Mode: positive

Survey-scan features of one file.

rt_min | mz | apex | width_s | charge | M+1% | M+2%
3.93 | 112.956 | 8.1e0 | 4 | - | - | -
3.94 | 627.110 | 5.7e1 | 4 | - | - | -
3.95 | 666.035 | 4.8e1 | 4 | - | - | -
3.95 | 649.064 | 2.7e1 | 4 | - | - | -
3.95 | 186.958 | 2.4e1 | 5 | - | - | -
3.95 | 616.834 | 2.1e1 | 4 | - | - | -
3.95 | 710.025 | 1.3e1 | 3 | - | - | -
3.96 | 1245.160 | 2.6e1 | 3 | - | - | -
3.96 | 616.583 | 1.8e1 | 4 | - | - | -
3.96 | 754.003 | 1.3e1 | 2 | - | - | -
3.98 | 787.146 | 2.9e1 | 3 | - | - | -
3.99 | 156.966 | 6.1e0 | 4 | - | - | -
4.01 | 582.115 | 4.4e1 | 3 | - | - | -
4.01 | 110.019 | 1.3e1 | 3 | - | - | -
4.01 | 114.975 | 1.1e1 | 4 | - | - | -
4.03 | 117.935 | 9.7e0 | 3 | - | - | -
4.03 | 443.111 | 9.1e0 | 4 | - | - | -
4.03 | 141.959 | 3.6e1 | 9 | - | - | -
4.03 | 111.023 | 2.5e1 | 7 | - | - | -
4.08 | 1182.094 | 2.2e1 | 3 | - | - | -
4.08 | 112.019 | 1.3e1 | 6 | - | - | -
4.08 | 154.999 | 1.0e1 | 5 | - | - | -
4.08 | 143.961 | 9.1e0 | 3 | - | - | -
4.09 | 956.022 | 2.2e1 | 3 | - | - | -
4.09 | 110.024 | 1.0e1 | 5 | - | - | -
4.10 | 597.107 | 6.1e0 | 4 | - | - | -
4.11 | 361.033 | 4.3e1 | 3 | - | - | -
4.11 | 788.150 | 2.5e1 | 3 | - | - | -
4.11 | 431.224 | 7.1e0 | 3 | - | - | -
4.12 | 139.026 | 7.1e0 | 6 | - | - | -
4.13 | 293.051 | 3.5e1 | 3 | - | - | -
4.13 | 1178.098 | 9.1e0 | 3 | - | - | -
4.14 | 596.130 | 1.1e1 | 3 | - | - | -
4.14 | 151.039 | 3.5e1 | 2 | - | - | -
4.14 | 450.871 | 1.0e1 | 4 | - | - | -
4.14 | 182.974 | 5.3e0 | 4 | - | - | -
4.15 | 471.066 | 5.0e1 | 3 | - | - | -
4.15 | 169.047 | 1.5e1 | 3 | - | - | -
4.15 | 757.140 | 1.1e1 | 2 | - | - | -
4.15 | 171.992 | 8.1e0 | 5 | - | - | -
4.16 | 613.107 | 1.3e1 | 5 | - | - | -
4.16 | 102.089 | 7.1e0 | 4 | - | - | -
4.16 | 114.977 | 7.1e0 | 3 | - | - | -
4.17 | 143.955 | 7.1e0 | 4 | - | - | -
4.17 | 102.095 | 5.8e0 | 5 | - | - | -
4.18 | 330.536 | 2.9e1 | 3 | - | - | -
4.19 | 619.034 | 5.0e1 | 4 | - | - | -
4.19 | 1130.200 | 3.8e1 | 2 | - | - | -
4.19 | 593.084 | 2.5e1 | 3 | - | - | -
4.19 | 664.023 | 4.9e1 | 3 | 1 | 66 | -
4.19 | 570.279 | 2.0e1 | 5 | - | - | -
4.19 | 565.499 | 8.1e0 | 5 | - | - | -
4.20 | 102.027 | 9.1e0 | 3 | - | - | -
4.22 | 181.049 | 4.4e1 | 2 | - | - | -
4.22 | 157.998 | 1.2e1 | 4 | - | - | -
4.22 | 169.978 | 7.1e0 | 8 | - | - | -
4.23 | 114.975 | 7.1e0 | 2 | - | - | -
4.24 | 111.026 | 2.7e1 | 7 | - | - | -
4.25 | 111.989 | 1.5e1 | 5 | - | - | -
4.27 | 114.970 | 8.1e0 | 3 | - | - | -
4.27 | 100.512 | 7.1e0 | 7 | - | - | -
4.27 | 139.024 | 6.1e0 | 5 | - | - | -
4.28 | 115.968 | 1.4e1 | 6 | - | - | -
4.28 | 143.963 | 1.0e1 | 2 | - | - | -
4.30 | 651.048 | 4.6e1 | 4 | - | - | -
4.30 | 449.074 | 3.6e1 | 3 | - | - | -
4.30 | 946.077 | 1.2e1 | 3 | 2 | 157 | -
4.31 | 1837.219 | 3.4e1 | 3 | - | - | -
4.31 | 112.019 | 1.1e1 | 10 | - | - | -
4.32 | 646.027 | 1.5e1 | 3 | - | - | -
4.32 | 530.012 | 1.2e1 | 3 | - | - | -
4.33 | 139.035 | 6.3e0 | 3 | - | - | -
4.36 | 128.956 | 4.7e1 | 8 | - | - | -
4.36 | 611.117 | 4.6e1 | 6 | - | - | -
4.37 | 102.018 | 5.1e0 | 5 | - | - | -
4.38 | 114.974 | 1.0e1 | 6 | - | - | -
4.41 | 395.075 | 5.6e1 | 3 | - | - | -
4.41 | 449.073 | 2.1e1 | 3 | - | - | -
4.41 | 1514.257 | 3.2e1 | 2 | - | - | -
4.41 | 147.048 | 2.3e1 | 3 | - | - | -
4.42 | 755.116 | 5.2e1 | 5 | 1 | 72 | -
4.43 | 625.876 | 2.2e1 | 4 | - | - | -
4.43 | 636.564 | 2.0e1 | 4 | - | - | -
4.44 | 801.112 | 5.6e1 | 4 | 1 | 48 | -
4.44 | 1411.253 | 5.4e1 | 2 | - | - | -
4.44 | 840.051 | 4.3e1 | 3 | - | - | -
4.44 | 1464.161 | 3.7e1 | 4 | - | - | -
4.44 | 652.069 | 1.9e1 | 3 | - | - | -
4.44 | 792.598 | 9.8e0 | 3 | - | - | -
4.45 | 628.616 | 4.9e1 | 4 | - | - | -
4.45 | 663.087 | 2.9e1 | 3 | - | - | -
4.46 | 626.880 | 5.6e1 | 4 | - | - | -
4.46 | 545.154 | 1.7e1 | 4 | - | - | -
4.47 | 579.125 | 5.2e1 | 3 | - | - | -
4.48 | 130.970 | 5.2e1 | 36 | - | - | -
4.49 | 111.988 | 1.6e1 | 14 | - | - | -
4.49 | 169.976 | 1.0e1 | 5 | - | - | -
4.50 | 110.021 | 1.3e1 | 8 | - | - | -
4.50 | 154.989 | 9.1e0 | 4 | - | - | -
4.51 | 737.019 | 2.7e1 | 3 | - | - | -
4.53 | 611.107 | 3.3e1 | 9 | - | - | -
4.53 | 158.001 | 1.2e1 | 6 | - | - | -
4.53 | 156.965 | 7.1e0 | 4 | - | - | -
4.54 | 596.122 | 5.5e1 | 4 | - | - | -
4.55 | 777.021 | 1.4e1 | 2 | - | - | -
4.56 | 715.070 | 3.7e1 | 3 | - | - | -
4.56 | 593.115 | 3.7e1 | 11 | - | - | -
4.56 | 141.960 | 3.5e1 | 11 | - | - | -
4.56 | 579.134 | 3.1e1 | 3 | - | - | -
4.57 | 564.318 | 2.6e1 | 3 | - | - | -
4.57 | 627.136 | 1.9e1 | 2 | - | - | -
4.57 | 130.968 | 5.7e1 | 5 | - | - | -
4.57 | 117.937 | 9.1e0 | 2 | - | - | -
4.57 | 143.970 | 6.1e0 | 5 | - | - | -
4.58 | 435.081 | 1.8e1 | 4 | - | - | -
4.58 | 565.109 | 1.3e1 | 2 | - | - | -
4.58 | 159.960 | 7.6e0 | 4 | - | - | -
4.60 | 788.153 | 3.9e1 | 5 | - | - | -
4.61 | 128.954 | 5.4e1 | 11 | - | - | -
4.61 | 112.023 | 1.5e1 | 16 | - | - | -
4.62 | 186.957 | 3.4e1 | 17 | - | - | -
4.63 | 370.230 | 2.5e1 | 3 | - | - | -
4.64 | 169.974 | 1.2e1 | 4 | - | - | -
4.65 | 112.019 | 1.7e1 | 8 | - | - | -
4.65 | 114.978 | 7.1e0 | 5 | - | - | -
4.67 | 137.062 | 3.3e1 | 3 | - | - | -
4.68 | 437.961 | 1.9e1 | 3 | - | - | -
4.68 | 130.006 | 7.1e0 | 6 | - | - | -
4.68 | 610.126 | 1.9e1 | 4 | - | - | -
4.69 | 609.136 | 4.1e1 | 4 | - | - | -
4.69 | 141.965 | 3.0e1 | 4 | - | - | -
4.69 | 608.333 | 1.6e1 | 3 | - | - | -
4.69 | 112.962 | 1.1e1 | 7 | - | - | -
4.70 | 186.952 | 2.6e1 | 4 | - | - | -
4.70 | 110.021 | 1.0e1 | 5 | - | - | -
4.70 | 114.970 | 7.7e0 | 3 | - | - | -
4.72 | 139.024 | 1.0e1 | 10 | - | - | -
4.72 | 117.936 | 8.1e0 | 6 | - | - | -
4.72 | 117.961 | 7.1e0 | 4 | - | - | -
4.73 | 115.968 | 1.8e1 | 13 | - | - | -
4.73 | 303.032 | 1.3e1 | 4 | - | - | -
4.73 | 754.163 | 5.9e0 | 4 | - | - | -
4.74 | 145.944 | 1.1e1 | 4 | - | - | -
4.76 | 450.081 | 5.6e1 | 3 | - | - | -
4.76 | 111.024 | 4.4e1 | 23 | - | - | -
4.76 | 655.138 | 3.1e1 | 3 | - | - | -
4.78 | 110.024 | 1.2e1 | 8 | - | - | -
4.79 | 114.973 | 1.1e1 | 5 | - | - | -
4.79 | 130.009 | 1.0e1 | 4 | - | - | -
4.79 | 117.942 | 6.8e0 | 7 | - | - | -
4.80 | 111.992 | 1.1e1 | 4 | - | - | -
4.80 | 343.100 | 8.6e0 | 3 | - | - | -
4.81 | 141.961 | 4.2e1 | 18 | - | - | -
4.81 | 100.515 | 1.1e1 | 4 | - | - | -
4.82 | 652.348 | 1.8e1 | 3 | - | - | -
4.82 | 241.875 | 5.1e0 | 4 | - | - | -
4.84 | 186.953 | 2.7e1 | 8 | - | - | -
4.85 | 207.064 | 1.2e1 | 4 | - | - | -
4.85 | 112.019 | 1.1e1 | 3 | - | - | -
4.85 | 143.962 | 8.1e0 | 3 | - | - | -
4.85 | 463.094 | 1.8e1 | 3 | - | - | -
4.85 | 839.090 | 1.7e1 | 4 | - | - | -
4.85 | 758.624 | 1.7e1 | 4 | - | - | -
4.85 | 821.211 | 7.1e0 | 4 | - | - | -
4.86 | 126.962 | 6.0e0 | 4 | - | - | -
4.87 | 428.046 | 2.9e1 | 3 | - | - | -
4.87 | 812.596 | 2.7e1 | 3 | - | - | -
4.87 | 825.529 | 7.1e0 | 4 | - | - | -
4.88 | 1624.205 | 3.5e1 | 3 | - | - | -
4.88 | 782.598 | 1.4e1 | 5 | - | - | -
4.88 | 840.080 | 1.2e1 | 4 | - | - | -
4.88 | 765.162 | 1.0e1 | 4 | - | - | -
4.89 | 1564.206 | 4.2e1 | 3 | - | - | -
4.89 | 413.048 | 3.1e1 | 5 | - | - | -
4.89 | 798.079 | 2.8e1 | 3 | - | - | -
4.89 | 1563.232 | 1.8e1 | 3 | - | - | -
4.89 | 414.034 | 1.4e1 | 3 | - | - | -
4.90 | 788.128 | 9.1e0 | 4 | - | - | -
4.90 | 405.563 | 7.1e0 | 3 | - | - | -
4.93 | 509.094 | 5.0e1 | 3 | - | - | -
4.93 | 385.102 | 4.8e1 | 4 | - | - | -
4.93 | 511.137 | 6.1e0 | 2 | - | - | -
4.94 | 130.972 | 4.5e1 | 2 | - | - | -
4.95 | 577.119 | 3.9e1 | 4 | - | - | -
4.95 | 851.150 | 1.1e1 | 6 | - | - | -
4.96 | 184.975 | 6.1e0 | 6 | - | - | -
4.97 | 463.077 | 1.5e1 | 6 | - | - | -
4.97 | 145.937 | 1.3e1 | 6 | - | - | -
4.97 | 156.971 | 9.9e0 | 5 | - | - | -
4.97 | 607.128 | 6.1e0 | 3 | - | - | -
4.99 | 594.228 | 2.7e1 | 3 | - | - | -
4.99 | 145.934 | 1.9e1 | 6 | - | - | -
4.99 | 110.026 | 1.4e1 | 6 | - | - | -
4.99 | 102.095 | 7.1e0 | 4 | - | - | -
5.00 | 577.107 | 4.6e1 | 4 | - | - | -
5.00 | 143.962 | 5.5e0 | 4 | - | - | -
5.01 | 115.969 | 1.4e1 | 8 | - | - | -
5.02 | 111.989 | 2.1e1 | 15 | - | - | -
5.02 | 171.992 | 1.1e1 | 3 | - | - | -
5.03 | 110.019 | 1.3e1 | 6 | - | - | -
5.04 | 189.090 | 1.9e1 | 2 | - | - | -
5.04 | 578.126 | 1.8e1 | 8 | - | - | -
5.04 | 117.937 | 1.0e1 | 8 | - | - | -
5.04 | 803.213 | 7.1e0 | 4 | - | - | -
5.05 | 569.275 | 4.0e1 | 4 | - | - | -
5.05 | 186.959 | 3.0e1 | 6 | - | - | -
5.05 | 642.748 | 7.1e0 | 4 | - | - | -
5.06 | 112.019 | 1.9e1 | 3 | - | - | -
5.06 | 701.122 | 1.4e1 | 4 | - | - | -
5.08 | 655.141 | 5.5e1 | 3 | - | - | -
5.08 | 158.001 | 1.5e1 | 10 | - | - | -
5.08 | 111.522 | 6.1e0 | 8 | - | - | -
5.09 | 100.515 | 9.1e0 | 7 | - | - | -
5.10 | 139.987 | 9.1e0 | 4 | - | - | -
5.12 | 531.061 | 1.6e1 | 6 | - | - | -
5.12 | 442.210 | 1.0e1 | 5 | - | - | -
5.12 | 110.520 | 6.1e0 | 3 | - | - | -
5.13 | 307.087 | 2.1e1 | 3 | - | - | -
5.13 | 130.010 | 5.1e0 | 5 | - | - | -
5.14 | 763.130 | 2.6e1 | 3 | - | - | -
5.14 | 182.188 | 8.1e0 | 3 | - | - | -
5.15 | 595.114 | 2.7e1 | 3 | - | - | -
5.15 | 744.174 | 1.9e1 | 5 | - | - | -
5.15 | 158.006 | 1.3e1 | 5 | - | - | -
5.15 | 143.964 | 6.1e0 | 4 | - | - | -
5.17 | 115.966 | 1.4e1 | 4 | - | - | -
5.17 | 177.059 | 9.1e0 | 5 | - | - | -
5.17 | 351.059 | 7.1e0 | 2 | - | - | -
5.18 | 100.513 | 1.0e1 | 8 | - | - | -
5.18 | 793.116 | 1.8e1 | 5 | - | - | -
5.19 | 157.998 | 1.2e1 | 5 | - | - | -
5.20 | 141.963 | 4.2e1 | 15 | - | - | -
5.20 | 336.170 | 1.2e1 | 4 | - | - | -
5.20 | 117.966 | 7.4e0 | 3 | - | - | -
5.21 | 112.021 | 1.8e1 | 10 | - | - | -
5.23 | 117.943 | 7.1e0 | 7 | - | - | -
5.26 | 130.970 | 5.7e1 | 33 | - | - | -
5.26 | 115.969 | 1.4e1 | 9 | - | - | -
5.26 | 169.976 | 1.4e1 | 8 | - | - | -
5.27 | 263.963 | 2.5e1 | 3 | - | - | -
5.27 | 111.991 | 1.7e1 | 3 | - | - | -
5.28 | 186.956 | 3.0e1 | 4 | - | - | -
5.28 | 112.964 | 1.4e1 | 3 | - | - | -
5.29 | 111.985 | 2.2e1 | 6 | - | - | -
5.30 | 154.997 | 9.1e0 | 4 | - | - | -
5.32 | 495.319 | 4.2e1 | 3 | - | - | -
5.32 | 525.093 | 4.1e1 | 4 | - | - | -
5.32 | 792.036 | 6.1e0 | 5 | - | - | -
5.33 | 757.144 | 4.8e1 | 4 | - | - | -
5.33 | 112.018 | 1.7e1 | 5 | - | - | -
5.33 | 773.201 | 6.1e0 | 6 | - | - | -
5.34 | 829.108 | 5.2e1 | 4 | - | - | -
5.34 | 354.079 | 3.1e1 | 4 | - | - | -
5.34 | 111.522 | 7.1e0 | 5 | - | - | -
5.35 | 469.017 | 1.7e1 | 4 | - | - | -
5.36 | 112.968 | 1.4e1 | 5 | - | - | -
5.36 | 139.987 | 1.1e1 | 4 | - | - | -
5.36 | 801.127 | 1.0e1 | 5 | - | - | -
5.36 | 211.084 | 6.1e0 | 4 | - | - | -
5.39 | 110.023 | 1.4e1 | 4 | - | - | -
5.39 | 159.964 | 8.1e0 | 10 | - | - | -
5.40 | 145.927 | 1.2e1 | 4 | - | - | -
5.40 | 185.115 | 2.1e1 | 3 | - | - | -
5.40 | 835.204 | 1.9e1 | 4 | - | - | -
5.40 | 117.938 | 7.2e0 | 9 | - | - | -
5.42 | 114.968 | 1.1e1 | 3 | - | - | -
5.43 | 520.198 | 2.7e1 | 4 | - | - | -
5.44 | 154.994 | 1.5e1 | 7 | - | - | -
5.44 | 158.006 | 1.2e1 | 4 | - | - | -
5.44 | 111.528 | 8.1e0 | 3 | - | - | -
5.44 | 143.958 | 6.7e0 | 5 | - | - | -
5.45 | 449.083 | 1.2e1 | 3 | - | - | -
5.45 | 775.172 | 1.1e1 | 4 | - | - | -
5.45 | 159.963 | 9.6e0 | 4 | - | - | -
5.45 | 115.968 | 1.4e1 | 5 | - | - | -
5.45 | 112.960 | 1.1e1 | 4 | - | - | -
5.47 | 141.962 | 4.5e1 | 19 | - | - | -
5.48 | 719.154 | 4.9e1 | 3 | - | - | -
5.49 | 186.955 | 4.0e1 | 5 | - | - | -
5.49 | 139.990 | 9.1e0 | 5 | - | - | -
5.50 | 491.093 | 2.1e1 | 5 | - | - | -
5.50 | 145.935 | 1.3e1 | 4 | - | - | -
5.51 | 744.153 | 5.0e1 | 3 | - | - | -
5.51 | 169.976 | 8.1e0 | 9 | - | - | -
5.51 | 481.173 | 9.1e0 | 2 | - | - | -
5.53 | 833.181 | 3.6e1 | 3 | - | - | -
5.53 | 112.964 | 1.2e1 | 4 | - | - | -
5.53 | 545.992 | 6.1e0 | 3 | - | - | -
5.54 | 154.995 | 1.2e1 | 4 | - | - | -
5.54 | 330.069 | 6.1e0 | 3 | - | - | -
5.55 | 331.067 | 5.4e1 | 3 | - | - | -
5.56 | 761.162 | 3.8e1 | 3 | - | - | -
5.56 | 692.164 | 1.6e1 | 3 | - | - | -
5.56 | 715.147 | 2.2e1 | 4 | - | - | -
5.56 | 100.512 | 1.1e1 | 14 | - | - | -
5.57 | 258.876 | 6.1e0 | 10 | - | - | -
5.58 | 801.160 | 4.4e1 | 4 | - | - | -
5.58 | 142.965 | 7.1e0 | 5 | - | - | -
5.59 | 802.148 | 2.0e1 | 5 | - | - | -
5.60 | 112.018 | 2.4e1 | 12 | - | - | -
5.61 | 114.977 | 1.0e1 | 3 | - | - | -
5.62 | 186.958 | 3.2e1 | 8 | - | - | -
5.62 | 100.515 | 1.0e1 | 10 | - | - | -
5.64 | 743.180 | 1.1e1 | 4 | - | - | -
5.65 | 145.931 | 1.1e1 | 6 | - | - | -
5.65 | 143.959 | 9.1e0 | 3 | - | - | -
5.65 | 130.007 | 7.1e0 | 5 | - | - | -
5.66 | 660.152 | 4.3e1 | 3 | - | - | -
5.67 | 581.230 | 9.1e0 | 4 | - | - | -
5.68 | 771.190 | 2.0e1 | 4 | - | - | -
5.68 | 169.975 | 1.3e1 | 4 | - | - | -
5.68 | 112.962 | 9.1e0 | 4 | - | - | -
5.69 | 154.987 | 1.3e1 | 4 | - | - | -
5.72 | 141.959 | 3.1e1 | 4 | - | - | -
5.72 | 111.528 | 7.1e0 | 6 | - | - | -
5.72 | 110.023 | 1.7e1 | 8 | - | - | -
5.74 | 130.969 | 5.6e1 | 6 | - | - | -
5.74 | 139.022 | 8.6e0 | 6 | - | - | -
5.74 | 494.111 | 6.1e0 | 5 | - | - | -
5.75 | 186.956 | 3.1e1 | 3 | - | - | -
5.75 | 139.990 | 9.6e0 | 5 | - | - | -
5.77 | 112.020 | 2.9e1 | 15 | - | - | -
5.77 | 171.989 | 1.4e1 | 4 | - | - | -
5.77 | 130.007 | 5.4e0 | 5 | - | - | -
5.78 | 102.095 | 1.0e1 | 3 | - | - | -
5.78 | 916.386 | 6.1e0 | 5 | - | - | -
5.79 | 213.141 | 4.4e1 | 2 | - | - | -
5.79 | 156.961 | 6.1e0 | 4 | - | - | -
5.80 | 413.016 | 2.7e1 | 3 | - | - | -
5.81 | 111.990 | 2.2e1 | 12 | - | - | -
5.81 | 145.928 | 1.3e1 | 4 | - | - | -
5.82 | 331.066 | 4.1e1 | 5 | - | - | -
5.82 | 330.058 | 1.4e1 | 4 | - | - | -
5.83 | 169.979 | 1.8e1 | 6 | - | - | -
5.83 | 141.963 | 4.6e1 | 17 | - | - | -
5.84 | 1544.127 | 8.7e0 | 4 | - | - | -
5.85 | 759.142 | 3.9e1 | 5 | - | - | -
5.86 | 100.514 | 1.2e1 | 4 | - | - | -
5.94 | 139.034 | 2.9e1 | 5 | - | - | -
5.94 | 121.031 | 1.7e1 | 2 | - | - | -
5.94 | 154.990 | 1.6e1 | 5 | - | - | -
5.94 | 689.157 | 1.6e1 | 4 | - | - | -
5.94 | 1292.838 | 9.1e0 | 4 | - | - | -
5.94 | 111.522 | 6.1e0 | 4 | - | - | -
5.95 | 1705.661 | 3.1e1 | 5 | - | - | -
5.95 | 112.022 | 2.0e1 | 7 | - | - | -
5.96 | 112.965 | 1.4e1 | 6 | - | - | -
5.99 | 745.136 | 1.1e1 | 3 | - | - | -
6.00 | 186.956 | 4.3e1 | 21 | - | - | -
6.02 | 128.955 | 5.6e1 | 46 | - | - | -
6.02 | 145.937 | 1.3e1 | 4 | - | - | -
6.04 | 126.964 | 8.1e0 | 6 | - | - | -
6.05 | 115.970 | 2.0e1 | 5 | - | - | -
6.05 | 114.967 | 7.7e0 | 4 | - | - | -
6.06 | 141.962 | 4.7e1 | 20 | - | - | -
6.06 | 102.097 | 1.0e1 | 4 | - | - | -
6.09 | 659.151 | 5.2e1 | 4 | - | - | -
6.09 | 158.002 | 1.6e1 | 6 | - | - | -
6.09 | 111.520 | 7.1e0 | 5 | - | - | -
6.09 | 1300.588 | 6.1e0 | 3 | - | - | -
6.12 | 156.965 | 9.1e0 | 5 | - | - | -
6.13 | 112.020 | 2.2e1 | 3 | - | - | -
6.13 | 145.931 | 1.2e1 | 7 | - | - | -
6.13 | 672.127 | 7.1e0 | 4 | - | - | -
6.13 | 114.978 | 6.8e0 | 6 | - | - | -
6.14 | 115.970 | 1.9e1 | 4 | - | - | -
6.14 | 154.993 | 1.7e1 | 5 | - | - | -
6.14 | 130.008 | 9.2e0 | 8 | - | - | -
6.15 | 110.021 | 2.3e1 | 15 | - | - | -
6.15 | 982.674 | 1.1e1 | 3 | - | - | -
6.16 | 690.153 | 3.4e1 | 5 | - | - | -
6.19 | 114.974 | 1.3e1 | 8 | - | - | -
6.19 | 113.017 | 6.1e0 | 5 | - | - | -
6.21 | 111.525 | 9.1e0 | 6 | - | - | -
6.22 | 169.977 | 1.2e1 | 4 | - | - | -
6.25 | 557.137 | 3.7e1 | 4 | 1 | 43 | -
6.26 | 117.964 | 8.6e0 | 7 | - | - | -
6.28 | 169.982 | 1.2e1 | 3 | - | - | -
6.28 | 102.034 | 7.1e0 | 8 | - | - | -
6.30 | 689.158 | 4.2e1 | 5 | - | - | -
6.30 | 110.021 | 1.7e1 | 4 | - | - | -
6.30 | 139.027 | 1.0e1 | 2 | - | - | -
6.30 | 143.960 | 8.1e0 | 5 | - | - | -
6.32 | 431.112 | 1.5e1 | 4 | - | - | -
6.32 | 156.968 | 1.1e1 | 3 | - | - | -
6.33 | 179.141 | 2.7e1 | 4 | - | - | -
6.33 | 283.229 | 9.8e0 | 3 | - | - | -
6.34 | 110.024 | 1.7e1 | 5 | - | - | -
6.34 | 143.964 | 7.1e0 | 6 | - | - | -
6.35 | 141.965 | 3.4e1 | 11 | - | - | -
6.35 | 111.522 | 1.4e1 | 4 | - | - | -
6.37 | 669.124 | 4.1e1 | 5 | - | - | -
6.37 | 129.044 | 7.1e0 | 5 | - | - | -
6.38 | 145.937 | 1.2e1 | 4 | - | - | -
6.38 | 111.990 | 1.9e1 | 5 | - | - | -
6.42 | 141.961 | 4.9e1 | 6 | - | - | -
6.42 | 556.112 | 2.5e1 | 5 | - | - | -
6.42 | 832.073 | 2.2e1 | 4 | - | - | -
6.42 | 111.527 | 1.2e1 | 5 | - | - | -
6.42 | 130.015 | 8.1e0 | 5 | - | - | -
